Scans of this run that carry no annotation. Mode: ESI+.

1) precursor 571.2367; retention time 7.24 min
ms2 <- data.frame(MZ = c(164.922, 142.942, 216.923, 569.558, 433.249, 406.926, 344.756, 218.921, 412.936, 522.288, 296.866, 343.218, 244.161, 291.047, 356.840, 222.870, 286.899, 505.979),
  int = c(1.000, 0.167, 0.167, 0.157, 0.154, 0.120, 0.114, 0.111, 0.111, 0.111, 0.108, 0.108, 0.105, 0.105, 0.105, 0.102, 0.102, 0.102))

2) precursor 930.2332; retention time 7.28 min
ms2 <- data.frame(MZ = c(930.221, 372.095, 398.838, 400.822, 132.005, 430.078, 192.137, 297.097, 149.046, 659.820, 795.032, 321.886, 409.845, 862.953, 107.967, 214.883, 663.306, 449.096),
  int = c(1.000, 0.403, 0.325, 0.287, 0.279, 0.279, 0.263, 0.263, 0.256, 0.256, 0.256, 0.248, 0.248, 0.248, 0.240, 0.240, 0.240, 0.233))

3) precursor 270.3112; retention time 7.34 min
ms2 <- data.frame(MZ = c(270.315, 186.226, 176.131, 141.021, 169.997, 187.225, 133.986, 195.041, 226.256, 265.972),
  int = c(1.000, 0.151, 0.099, 0.096, 0.093, 0.093, 0.091, 0.085, 0.074, 0.060))

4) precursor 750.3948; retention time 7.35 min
ms2 <- data.frame(MZ = c(709.378, 711.381, 712.373, 695.347, 710.377, 216.925, 441.225, 164.922, 694.349, 696.343, 219.094, 677.319, 82.945, 184.895, 647.971, 337.280, 454.851, 194.107),
  int = c(1.000, 0.463, 0.220, 0.188, 0.171, 0.149, 0.124, 0.111, 0.111, 0.107, 0.098, 0.096, 0.090, 0.090, 0.090, 0.087, 0.087, 0.083))

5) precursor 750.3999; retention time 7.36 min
ms2 <- data.frame(MZ = c(709.382, 710.382, 711.376, 712.382, 707.680, 693.351, 164.923, 694.353, 206.894, 543.755, 302.968, 375.965, 654.314, 323.850, 291.908, 317.069, 585.430, 631.444),
  int = c(1.000, 0.576, 0.487, 0.202, 0.111, 0.104, 0.098, 0.097, 0.077, 0.072, 0.070, 0.066, 0.066, 0.063, 0.061, 0.061, 0.061, 0.061))

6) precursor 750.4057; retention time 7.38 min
ms2 <- data.frame(MZ = c(709.375, 711.378, 710.374, 693.357, 712.379, 332.153, 459.852, 579.273, 358.992, 216.920, 371.796, 226.961, 631.422, 580.794, 138.907, 713.381, 639.287, 352.898),
  int = c(1.000, 0.708, 0.316, 0.146, 0.146, 0.087, 0.073, 0.073, 0.067, 0.065, 0.063, 0.061, 0.061, 0.058, 0.057, 0.055, 0.054, 0.052))

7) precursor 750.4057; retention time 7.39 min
ms2 <- data.frame(MZ = c(709.380, 710.381, 711.379, 712.397, 693.338, 695.343, 713.398, 216.924, 369.363, 455.748, 748.379, 603.913, 497.765, 335.076, 694.352, 409.231, 503.150, 679.690),
  int = c(1.000, 0.554, 0.412, 0.277, 0.166, 0.142, 0.097, 0.070, 0.070, 0.061, 0.061, 0.058, 0.057, 0.055, 0.055, 0.051, 0.051, 0.051))

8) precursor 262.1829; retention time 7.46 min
ms2 <- data.frame(MZ = c(262.186, 214.006, 217.158, 215.150, 189.093, 164.106, 139.105, 206.117, 237.911, 179.111),
  int = c(1.000, 0.121, 0.109, 0.103, 0.095, 0.080, 0.078, 0.078, 0.078, 0.072))

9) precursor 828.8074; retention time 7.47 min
ms2 <- data.frame(MZ = c(226.954, 216.924, 420.890, 556.869, 488.865, 692.820, 352.905, 811.670, 147.002, 218.927, 158.964, 530.880, 368.798, 422.883, 268.827, 285.997, 695.861, 764.815),
  int = c(1.000, 0.417, 0.275, 0.197, 0.167, 0.167, 0.164, 0.161, 0.141, 0.141, 0.134, 0.131, 0.128, 0.121, 0.115, 0.102, 0.098, 0.098))

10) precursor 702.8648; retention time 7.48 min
ms2 <- data.frame(MZ = c(226.950, 158.966, 430.916, 362.929, 90.975, 498.910, 688.136, 432.841, 438.843, 421.930, 635.939, 224.927, 606.542, 469.888, 566.506, 296.906, 637.725, 227.242),
  int = c(1.000, 0.524, 0.398, 0.210, 0.182, 0.182, 0.146, 0.137, 0.112, 0.109, 0.101, 0.092, 0.092, 0.090, 0.090, 0.084, 0.084, 0.076))

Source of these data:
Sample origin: Homo sapiens
Acquired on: maXis
Preparation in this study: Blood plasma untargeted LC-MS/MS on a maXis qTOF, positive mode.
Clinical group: after antibiotics
Method: LC-MS/MS positive mode maXis
Material: blood plasma
Treatment: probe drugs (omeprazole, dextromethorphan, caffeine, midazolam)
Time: 300 min after dosing
Study: INN - Drug Metabolism Blood
